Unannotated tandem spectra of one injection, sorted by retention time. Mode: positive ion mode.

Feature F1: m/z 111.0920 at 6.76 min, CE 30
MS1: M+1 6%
<pre>
111.092 ... 100%
70.065 ... 22%
</pre>

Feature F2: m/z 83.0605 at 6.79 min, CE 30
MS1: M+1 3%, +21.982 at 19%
<pre>
83.061 ... 100%
56.050 ... 2%
</pre>

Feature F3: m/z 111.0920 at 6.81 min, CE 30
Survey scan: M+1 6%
<pre>
111.092 ... 100%
70.065 ... 21%
</pre>

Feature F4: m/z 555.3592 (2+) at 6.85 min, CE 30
<pre>
86.097 ... 100%
442.275 ... 95%
199.181 ... 44%
284.141 ... 30%
256.145 ... 25%
442.778 ... 24%
883.541 ... 20%
129.102 ... 18%
125.071 ... 17%
196.772 ... 17%
376.728 ... 15%
240.135 ... 13%
383.207 ... 13%
227.176 ... 13%
</pre>

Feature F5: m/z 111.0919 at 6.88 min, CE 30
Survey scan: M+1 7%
<pre>
111.092 ... 100%
70.065 ... 22%
</pre>

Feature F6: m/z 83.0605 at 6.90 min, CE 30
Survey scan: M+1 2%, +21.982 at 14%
<pre>
83.061 ... 100%
56.050 ... 2%
</pre>

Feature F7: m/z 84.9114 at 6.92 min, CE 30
<pre>
84.911 ... 100%
</pre>

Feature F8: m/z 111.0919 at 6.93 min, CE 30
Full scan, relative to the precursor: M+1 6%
<pre>
111.092 ... 100%
70.065 ... 22%
</pre>

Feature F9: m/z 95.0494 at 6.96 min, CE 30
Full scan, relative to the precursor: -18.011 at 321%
<pre>
95.049 ... 100%
68.982 ... 9%
</pre>

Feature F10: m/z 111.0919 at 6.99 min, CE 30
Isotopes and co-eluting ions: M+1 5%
<pre>
111.092 ... 100%
70.065 ... 22%
</pre>

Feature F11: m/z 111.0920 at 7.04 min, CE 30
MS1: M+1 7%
<pre>
111.092 ... 100%
70.065 ... 22%
</pre>

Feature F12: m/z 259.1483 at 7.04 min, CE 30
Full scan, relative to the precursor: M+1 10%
<pre>
62.474 ... 100%
59.554 ... 87%
76.993 ... 84%
183.337 ... 80%
54.535 ... 72%
53.425 ... 69%
</pre>

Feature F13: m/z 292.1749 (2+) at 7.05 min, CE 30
<pre>
85.029 ... 100%
60.081 ... 34%
222.659 ... 31%
95.085 ... 26%
197.310 ... 23%
93.070 ... 22%
91.054 ... 22%
81.070 ... 22%
168.612 ... 18%
67.054 ... 18%
79.055 ... 11%
122.925 ... 11%
418.296 ... 11%
194.628 ... 11%
</pre>

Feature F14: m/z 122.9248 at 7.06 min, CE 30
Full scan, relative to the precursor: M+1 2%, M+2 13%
<pre>
72.547 ... 100%
91.185 ... 84%
58.231 ... 79%
60.126 ... 78%
</pre>

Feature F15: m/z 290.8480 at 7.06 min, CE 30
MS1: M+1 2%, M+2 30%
<pre>
122.925 ... 100%
206.887 ... 8%
</pre>

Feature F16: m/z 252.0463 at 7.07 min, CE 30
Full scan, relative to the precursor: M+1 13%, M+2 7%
<pre>
181.922 ... 100%
204.245 ... 97%
121.105 ... 96%
</pre>

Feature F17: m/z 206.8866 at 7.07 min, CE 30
<pre>
122.925 ... 100%
</pre>

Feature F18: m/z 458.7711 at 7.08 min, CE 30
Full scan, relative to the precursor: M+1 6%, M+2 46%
<pre>
122.925 ... 100%
206.886 ... 58%
290.848 ... 7%
</pre>

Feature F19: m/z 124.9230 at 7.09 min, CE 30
<pre>
72.619 ... 100%
60.056 ... 89%
122.748 ... 85%
50.476 ... 76%
</pre>

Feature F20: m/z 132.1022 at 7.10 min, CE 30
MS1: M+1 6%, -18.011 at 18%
<pre>
86.097 ... 100%
132.102 ... 3%
</pre>

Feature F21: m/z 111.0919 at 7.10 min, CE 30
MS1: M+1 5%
<pre>
111.092 ... 100%
70.065 ... 23%
</pre>

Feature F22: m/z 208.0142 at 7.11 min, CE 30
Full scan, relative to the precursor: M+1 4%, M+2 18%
<pre>
208.015 ... 100%
149.060 ... 6%
122.925 ... 3%
</pre>

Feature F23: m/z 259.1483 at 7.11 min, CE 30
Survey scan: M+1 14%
<pre>
177.041 ... 100%
76.093 ... 100%
103.864 ... 98%
58.890 ... 90%
</pre>

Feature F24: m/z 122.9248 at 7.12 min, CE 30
<pre>
72.943 ... 100%
</pre>

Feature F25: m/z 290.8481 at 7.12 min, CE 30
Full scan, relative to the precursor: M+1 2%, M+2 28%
<pre>
122.925 ... 100%
206.887 ... 10%
</pre>

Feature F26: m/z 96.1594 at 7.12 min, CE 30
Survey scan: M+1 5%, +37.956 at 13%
<pre>
81.058 ... 100%
79.897 ... 21%
</pre>

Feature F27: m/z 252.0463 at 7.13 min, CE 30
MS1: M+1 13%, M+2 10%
<pre>
145.067 ... 100%
89.059 ... 95%
152.613 ... 93%
157.332 ... 93%
66.673 ... 90%
98.525 ... 87%
53.111 ... 81%
55.696 ... 78%
</pre>

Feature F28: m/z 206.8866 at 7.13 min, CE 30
<pre>
122.925 ... 100%
</pre>

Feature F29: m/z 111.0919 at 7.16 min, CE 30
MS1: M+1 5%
<pre>
111.092 ... 100%
70.065 ... 22%
</pre>

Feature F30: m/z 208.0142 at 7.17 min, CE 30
<pre>
208.013 ... 100%
149.060 ... 60%
108.023 ... 13%
</pre>

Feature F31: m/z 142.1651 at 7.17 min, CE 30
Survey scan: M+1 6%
<pre>
96.159 ... 100%
86.097 ... 4%
142.165 ... 2%
</pre>

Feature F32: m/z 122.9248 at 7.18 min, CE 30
<pre>
73.831 ... 100%
61.683 ... 87%
52.176 ... 82%
</pre>

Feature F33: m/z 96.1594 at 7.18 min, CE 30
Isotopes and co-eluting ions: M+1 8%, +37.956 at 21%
<pre>
81.057 ... 100%
79.054 ... 26%
80.050 ... 17%
</pre>

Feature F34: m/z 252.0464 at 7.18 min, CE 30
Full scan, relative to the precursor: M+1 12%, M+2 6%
<pre>
200.400 ... 100%
125.451 ... 55%
229.579 ... 53%
61.628 ... 51%
</pre>

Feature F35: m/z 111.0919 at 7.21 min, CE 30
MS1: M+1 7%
<pre>
111.092 ... 100%
70.065 ... 22%
</pre>

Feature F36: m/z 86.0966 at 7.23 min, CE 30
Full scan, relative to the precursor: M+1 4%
<pre>
86.097 ... 100%
58.065 ... 15%
</pre>

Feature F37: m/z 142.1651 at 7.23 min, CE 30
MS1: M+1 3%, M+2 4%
<pre>
96.053 ... 100%
86.097 ... 91%
113.964 ... 29%
83.056 ... 21%
</pre>

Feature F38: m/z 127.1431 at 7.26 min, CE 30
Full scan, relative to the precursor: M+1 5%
<pre>
127.143 ... 100%
68.130 ... 18%
66.116 ... 7%
</pre>

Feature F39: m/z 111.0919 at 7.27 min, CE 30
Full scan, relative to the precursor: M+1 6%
<pre>
111.092 ... 100%
70.065 ... 21%
</pre>

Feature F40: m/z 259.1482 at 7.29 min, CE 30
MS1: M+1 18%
<pre>
85.186 ... 100%
52.705 ... 81%
</pre>

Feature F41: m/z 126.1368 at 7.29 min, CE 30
<pre>
126.137 ... 100%
67.123 ... 16%
68.130 ... 7%
65.109 ... 6%
66.116 ... 4%
109.035 ... 1%
</pre>

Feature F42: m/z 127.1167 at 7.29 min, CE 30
<pre>
127.143 ... 100%
127.166 ... 1%
127.121 ... 1%
127.171 ... 1%
</pre>

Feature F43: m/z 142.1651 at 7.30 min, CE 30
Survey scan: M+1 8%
<pre>
86.097 ... 100%
142.165 ... 34%
96.053 ... 22%
59.067 ... 16%
</pre>

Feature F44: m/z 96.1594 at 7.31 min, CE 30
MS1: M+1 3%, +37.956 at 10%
<pre>
62.089 ... 100%
81.057 ... 35%
79.055 ... 12%
60.075 ... 7%
</pre>

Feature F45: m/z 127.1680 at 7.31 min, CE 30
<pre>
68.130 ... 100%
66.116 ... 42%
64.103 ... 6%
127.166 ... 5%
</pre>

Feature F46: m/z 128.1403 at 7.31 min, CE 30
<pre>
69.133 ... 100%
68.130 ... 85%
67.119 ... 35%
66.116 ... 32%
</pre>

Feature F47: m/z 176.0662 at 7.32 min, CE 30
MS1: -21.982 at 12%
<pre>
176.066 ... 100%
118.086 ... 48%
74.838 ... 2%
147.843 ... 2%
53.541 ... 2%
101.257 ... 2%
169.228 ... 1%
148.242 ... 1%
</pre>

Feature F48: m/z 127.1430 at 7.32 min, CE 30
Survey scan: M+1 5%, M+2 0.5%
<pre>
127.143 ... 100%
68.130 ... 19%
66.116 ... 7%
</pre>

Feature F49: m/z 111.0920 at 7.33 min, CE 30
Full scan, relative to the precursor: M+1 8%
<pre>
111.092 ... 100%
70.065 ... 21%
</pre>

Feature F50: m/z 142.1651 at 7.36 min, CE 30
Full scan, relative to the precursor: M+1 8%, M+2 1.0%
<pre>
86.097 ... 100%
96.053 ... 67%
142.164 ... 59%
51.951 ... 43%
</pre>

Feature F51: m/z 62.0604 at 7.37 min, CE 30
<pre>
62.060 ... 100%
52.075 ... 2%
</pre>

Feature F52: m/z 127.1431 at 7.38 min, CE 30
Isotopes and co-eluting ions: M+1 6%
<pre>
127.143 ... 100%
68.130 ... 20%
66.116 ... 6%
</pre>

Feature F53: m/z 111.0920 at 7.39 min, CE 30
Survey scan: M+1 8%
<pre>
111.092 ... 100%
70.065 ... 21%
</pre>

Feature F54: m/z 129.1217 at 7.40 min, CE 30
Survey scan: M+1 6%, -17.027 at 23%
<pre>
112.095 ... 100%
129.122 ... 33%
100.095 ... 6%
68.050 ... 2%
</pre>

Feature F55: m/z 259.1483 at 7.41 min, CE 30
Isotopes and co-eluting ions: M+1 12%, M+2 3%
<pre>
144.081 ... 100%
200.768 ... 55%
197.966 ... 47%
170.159 ... 38%
</pre>

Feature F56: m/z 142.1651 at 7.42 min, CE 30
<pre>
86.097 ... 100%
96.052 ... 89%
113.964 ... 51%
56.040 ... 30%
</pre>

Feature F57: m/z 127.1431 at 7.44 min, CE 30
<pre>
127.143 ... 100%
68.130 ... 19%
66.116 ... 6%
</pre>

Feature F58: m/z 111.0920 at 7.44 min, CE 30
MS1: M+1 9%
<pre>
111.092 ... 100%
70.065 ... 21%
</pre>

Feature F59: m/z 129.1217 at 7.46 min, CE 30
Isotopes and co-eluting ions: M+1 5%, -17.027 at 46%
<pre>
112.095 ... 100%
129.122 ... 39%
100.095 ... 4%
106.067 ... 2%
</pre>

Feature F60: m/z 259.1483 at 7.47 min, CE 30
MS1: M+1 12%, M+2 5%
<pre>
201.061 ... 100%
197.636 ... 75%
61.743 ... 68%
71.604 ... 65%
100.599 ... 64%
104.177 ... 62%
</pre>

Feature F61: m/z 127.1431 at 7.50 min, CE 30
<pre>
127.143 ... 100%
68.130 ... 16%
66.116 ... 4%
92.639 ... 3%
59.152 ... 2%
57.681 ... 2%
</pre>

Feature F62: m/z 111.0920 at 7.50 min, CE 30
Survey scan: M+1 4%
<pre>
111.092 ... 100%
70.065 ... 22%
</pre>

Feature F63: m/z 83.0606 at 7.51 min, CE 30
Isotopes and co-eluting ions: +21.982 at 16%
<pre>
83.061 ... 100%
56.050 ... 1%
</pre>

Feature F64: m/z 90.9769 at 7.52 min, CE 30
<pre>
86.138 ... 100%
81.840 ... 90%
</pre>

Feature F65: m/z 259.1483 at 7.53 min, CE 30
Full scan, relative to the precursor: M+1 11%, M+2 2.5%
<pre>
201.058 ... 100%
159.067 ... 97%
105.011 ... 93%
206.901 ... 83%
</pre>

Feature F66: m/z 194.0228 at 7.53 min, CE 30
<pre>
194.023 ... 100%
135.044 ... 82%
58.066 ... 36%
98.060 ... 6%
</pre>

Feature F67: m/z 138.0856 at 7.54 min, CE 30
<pre>
94.065 ... 100%
110.060 ... 89%
92.050 ... 24%
</pre>

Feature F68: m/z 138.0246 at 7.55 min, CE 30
<pre>
94.065 ... 100%
110.060 ... 78%
92.050 ... 16%
138.023 ... 14%
</pre>

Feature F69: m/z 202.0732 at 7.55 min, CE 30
<pre>
202.073 ... 100%
142.000 ... 2%
129.597 ... 1%
118.772 ... 1%
51.518 ... 1%
</pre>

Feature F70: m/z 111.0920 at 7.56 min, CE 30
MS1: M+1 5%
<pre>
111.092 ... 100%
70.065 ... 22%
</pre>

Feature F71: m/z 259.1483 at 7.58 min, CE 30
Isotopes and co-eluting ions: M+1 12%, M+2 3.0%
<pre>
201.236 ... 100%
50.792 ... 69%
140.712 ... 67%
174.465 ... 67%
176.758 ... 61%
</pre>

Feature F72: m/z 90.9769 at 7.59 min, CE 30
<pre>
66.900 ... 100%
76.653 ... 93%
58.175 ... 83%
73.890 ... 81%
64.715 ... 78%
</pre>

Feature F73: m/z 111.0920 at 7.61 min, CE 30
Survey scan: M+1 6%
<pre>
111.092 ... 100%
70.065 ... 22%
</pre>

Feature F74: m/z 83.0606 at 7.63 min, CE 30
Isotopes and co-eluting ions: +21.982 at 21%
<pre>
83.061 ... 100%
56.050 ... 3%
</pre>

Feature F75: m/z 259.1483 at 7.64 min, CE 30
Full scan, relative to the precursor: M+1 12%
<pre>
201.237 ... 100%
202.875 ... 63%
240.238 ... 63%
</pre>

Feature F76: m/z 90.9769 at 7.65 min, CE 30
<pre>
51.718 ... 100%
56.484 ... 99%
50.512 ... 98%
</pre>

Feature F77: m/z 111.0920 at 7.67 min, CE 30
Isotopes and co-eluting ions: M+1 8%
<pre>
111.092 ... 100%
70.065 ... 22%
</pre>

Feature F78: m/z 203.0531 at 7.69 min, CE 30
<pre>
203.054 ... 100%
197.334 ... 18%
115.898 ... 4%
60.660 ... 4%
85.281 ... 4%
51.288 ... 3%
</pre>

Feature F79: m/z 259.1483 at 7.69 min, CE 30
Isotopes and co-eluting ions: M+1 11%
<pre>
133.451 ... 100%
139.667 ... 95%
195.386 ... 91%
115.552 ... 85%
63.038 ... 84%
79.259 ... 83%
</pre>

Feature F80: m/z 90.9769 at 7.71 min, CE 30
<pre>
80.181 ... 100%
83.733 ... 98%
70.092 ... 98%
50.328 ... 96%
61.556 ... 95%
</pre>

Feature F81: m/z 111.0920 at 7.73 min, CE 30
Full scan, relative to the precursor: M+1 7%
<pre>
111.092 ... 100%
70.065 ... 22%
</pre>

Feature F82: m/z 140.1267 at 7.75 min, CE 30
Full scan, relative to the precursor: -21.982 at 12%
<pre>
140.127 ... 100%
74.097 ... 8%
99.100 ... 4%
97.076 ... 4%
</pre>

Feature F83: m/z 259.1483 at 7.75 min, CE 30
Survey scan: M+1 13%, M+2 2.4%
<pre>
119.075 ... 100%
90.934 ... 91%
163.051 ... 85%
64.039 ... 77%
</pre>

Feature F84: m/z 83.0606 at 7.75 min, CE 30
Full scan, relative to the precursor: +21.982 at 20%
<pre>
83.061 ... 100%
56.050 ... 1%
</pre>

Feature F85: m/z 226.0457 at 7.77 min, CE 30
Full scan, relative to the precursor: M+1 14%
<pre>
226.046 ... 100%
117.988 ... 1%
</pre>

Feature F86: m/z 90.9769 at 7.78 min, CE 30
<pre>
68.024 ... 100%
73.045 ... 95%
80.639 ... 84%
50.226 ... 83%
61.814 ... 80%
</pre>

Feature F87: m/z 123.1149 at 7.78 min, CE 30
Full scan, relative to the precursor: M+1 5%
<pre>
77.109 ... 100%
123.115 ... 34%
</pre>

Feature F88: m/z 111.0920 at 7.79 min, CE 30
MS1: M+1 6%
<pre>
111.092 ... 100%
70.065 ... 23%
</pre>

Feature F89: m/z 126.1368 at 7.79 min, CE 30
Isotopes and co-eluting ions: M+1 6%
<pre>
80.131 ... 100%
62.099 ... 6%
</pre>

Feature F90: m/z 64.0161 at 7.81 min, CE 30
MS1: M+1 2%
<pre>
51.090 ... 100%
55.450 ... 88%
</pre>

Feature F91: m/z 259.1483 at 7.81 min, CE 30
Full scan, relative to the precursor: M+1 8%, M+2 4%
<pre>
201.883 ... 100%
103.563 ... 60%
69.393 ... 50%
139.374 ... 48%
70.466 ... 48%
</pre>

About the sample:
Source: Homo sapiens
MS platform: Thermo Q Exactive Plus Orbitrap
Method: HILIC, positive mode
Time: time point 3
Material: jejunum lumen supernatant
Run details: factor: Time point 3
Title: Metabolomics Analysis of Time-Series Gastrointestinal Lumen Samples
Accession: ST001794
